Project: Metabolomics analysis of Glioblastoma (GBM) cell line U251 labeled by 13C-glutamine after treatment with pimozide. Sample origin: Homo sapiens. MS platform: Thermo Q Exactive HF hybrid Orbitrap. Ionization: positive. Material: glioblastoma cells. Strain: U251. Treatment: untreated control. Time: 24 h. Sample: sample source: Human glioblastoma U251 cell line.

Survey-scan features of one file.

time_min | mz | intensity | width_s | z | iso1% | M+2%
1.65 | 313.107 | 1.3e8 | 2 | 1 | 7 | 4
1.65 | 148.042 | 1.8e7 | 1 | 1 | 6 | -
1.65 | 311.102 | 6.7e6 | 1 | - | - | -
1.65 | 312.104 | 4.4e6 | 1 | - | - | -
1.65 | 179.048 | 3.3e6 | 1 | - | - | -
1.65 | 625.206 | 1.3e6 | 1 | - | - | -
1.65 | 615.172 | 2.6e7 | 1 | 1 | 26 | 13
1.65 | 620.189 | 1.1e7 | 1 | 1 | 20 | 11
1.65 | 247.140 | 1.3e6 | 1 | - | - | -
1.66 | 330.072 | 7.3e7 | 2 | 1 | 12 | 4
1.66 | 335.089 | 1.4e7 | 2 | 1 | 6 | 4
1.66 | 637.154 | 9.8e6 | 1 | 1 | 24 | 14
1.66 | 346.045 | 6.4e6 | 2 | 1 | 15 | 14
1.66 | 642.171 | 4.4e6 | 1 | 1 | 19 | 12
1.66 | 258.109 | 4.1e6 | 2 | - | - | -
1.66 | 659.135 | 1.6e6 | 1 | - | - | -
1.66 | 351.062 | 1.4e6 | 1 | - | - | -
1.66 | 184.073 | 2.2e6 | 2 | - | - | -
1.66 | 121.087 | 1.6e6 | 3 | - | - | -
1.67 | 352.054 | 5.0e6 | 2 | 1 | 15 | -
1.67 | 215.125 | 1.3e6 | 2 | - | - | -
1.67 | 194.117 | 1.8e6 | 15 | - | - | -
1.67 | 241.079 | 6.8e6 | 1 | 1 | 9 | -
1.67 | 129.066 | 1.3e6 | 3 | - | - | -
1.67 | 374.036 | 1.3e6 | 2 | 1 | 13 | -
1.67 | 132.076 | 1.8e7 | 12 | 1 | 5 | 1
1.67 | 219.097 | 5.1e6 | 2 | 1 | 9 | 1
1.67 | 156.138 | 1.6e6 | 17 | 1 | 10 | -
1.67 | 257.053 | 1.3e6 | 2 | 1 | 12 | 4
1.67 | 155.974 | 1.3e6 | 12 | - | - | -
1.69 | 102.091 | 2.7e6 | 3 | 1 | 6 | -
1.70 | 80.948 | 1.8e6 | 3 | - | - | -
1.72 | 227.175 | 8.8e6 | 2 | - | - | -
1.72 | 80.948 | 1.8e6 | 3 | - | - | -
1.73 | 114.091 | 3.3e8 | 3 | 1 | 7 | -
1.73 | 123.055 | 8.8e6 | 4 | 1 | 7 | -
1.73 | 136.073 | 3.6e6 | 3 | 1 | 6 | -
1.73 | 228.178 | 1.3e6 | 2 | 1 | 7 | -
1.76 | 236.998 | 1.7e6 | 4 | 1 | 10 | -
1.77 | 215.016 | 1.3e6 | 4 | - | - | -
1.93 | 100.075 | 1.7e6 | 6 | 1 | 6 | -
2.06 | 130.159 | 2.1e6 | 8 | 1 | 9 | -
2.08 | 195.122 | 1.9e6 | 4 | 1 | 9 | 1
2.14 | 79.021 | 1.7e6 | 6 | - | - | -
2.21 | 149.023 | 2.3e6 | 1 | 1 | 9 | -
2.21 | 173.078 | 2.0e6 | 2 | 1 | 5 | -
2.21 | 223.095 | 1.5e6 | 1 | 1 | 12 | -
2.21 | 151.096 | 1.7e6 | 2 | 1 | 7 | -
2.21 | 209.078 | 1.3e6 | 1 | 1 | 8 | -
2.22 | 130.159 | 2.6e6 | 1 | 1 | 9 | -
2.23 | 123.055 | 1.9e7 | 2 | 1 | 7 | -
2.23 | 150.058 | 7.6e6 | 13 | 1 | 5 | 5
2.23 | 133.031 | 1.8e6 | 14 | - | - | -
2.26 | 244.190 | 1.3e7 | 3 | 1 | 14 | 1
2.27 | 226.180 | 8.5e6 | 3 | 1 | 14 | -
2.27 | 266.172 | 6.5e6 | 3 | 1 | 14 | 1
2.27 | 282.146 | 1.4e6 | 3 | 1 | 15 | 7
2.35 | 146.027 | 5.7e6 | 17 | - | - | -
2.36 | 204.123 | 8.2e6 | 16 | - | - | -
2.39 | 61.028 | 2.2e6 | 11 | - | - | -
2.40 | 129.052 | 2.0e6 | 2 | 1 | 4 | -
2.41 | 230.174 | 2.8e6 | 1 | 1 | 13 | 2
2.41 | 212.164 | 2.3e6 | 1 | 1 | 13 | -
2.41 | 252.156 | 2.0e6 | 1 | 1 | 12 | -
2.42 | 246.169 | 3.5e6 | 2 | 1 | 13 | 1
2.43 | 198.148 | 3.7e6 | 2 | 1 | 12 | 1
2.43 | 216.159 | 2.9e6 | 2 | 1 | 13 | -
2.43 | 238.141 | 2.7e6 | 2 | 1 | 12 | -
2.48 | 330.072 | 4.9e6 | 15 | - | - | -
2.48 | 122.096 | 1.7e6 | 11 | - | - | -
2.49 | 308.090 | 3.4e7 | 16 | - | - | -
2.49 | 313.107 | 7.4e6 | 15 | - | - | -
2.50 | 309.093 | 4.1e6 | 16 | - | - | -
2.50 | 232.154 | 2.0e6 | 5 | 1 | 13 | 19
2.51 | 310.084 | 1.3e6 | 15 | - | - | -
2.56 | 170.081 | 1.0e7 | 12 | 1 | 9 | 1
2.58 | 156.076 | 4.4e6 | 11 | - | - | -
2.69 | 60.044 | 2.2e6 | 113 | - | - | -
3.46 | 132.102 | 8.3e7 | 5 | 1 | 7 | -
3.46 | 86.096 | 1.6e7 | 5 | 1 | 6 | -
3.50 | 136.075 | 5.6e6 | 8 | - | - | -
3.52 | 182.081 | 3.8e7 | 8 | 1 | 10 | -
3.52 | 165.054 | 5.9e6 | 8 | - | - | -
3.52 | 123.044 | 2.1e6 | 8 | - | - | -
3.55 | 344.057 | 1.9e6 | 8 | 1 | 14 | 3
3.57 | 322.076 | 8.5e6 | 8 | - | - | -
3.69 | 156.076 | 5.2e6 | 12 | - | - | -
3.74 | 170.081 | 1.3e7 | 12 | 1 | 9 | -
3.81 | 132.102 | 1.1e8 | 13 | 1 | 7 | -
3.82 | 86.096 | 1.6e7 | 14 | - | - | -
4.08 | 349.117 | 4.5e6 | 13 | 1 | 15 | 5
4.16 | 123.044 | 1.7e6 | 11 | - | - | -
4.16 | 182.081 | 3.2e7 | 11 | - | - | -
4.16 | 165.054 | 5.0e6 | 11 | 1 | 10 | -
4.16 | 136.075 | 4.8e6 | 11 | 1 | 9 | -
4.17 | 183.084 | 3.2e6 | 11 | - | - | -
4.20 | 613.156 | 1.7e6 | 16 | 1 | 28 | -
4.22 | 309.591 | 1.3e6 | 19 | 2 | 23 | -
4.22 | 307.082 | 3.0e6 | 19 | 2 | 27 | -
4.22 | 130.159 | 5.1e6 | 3 | 1 | 9 | -
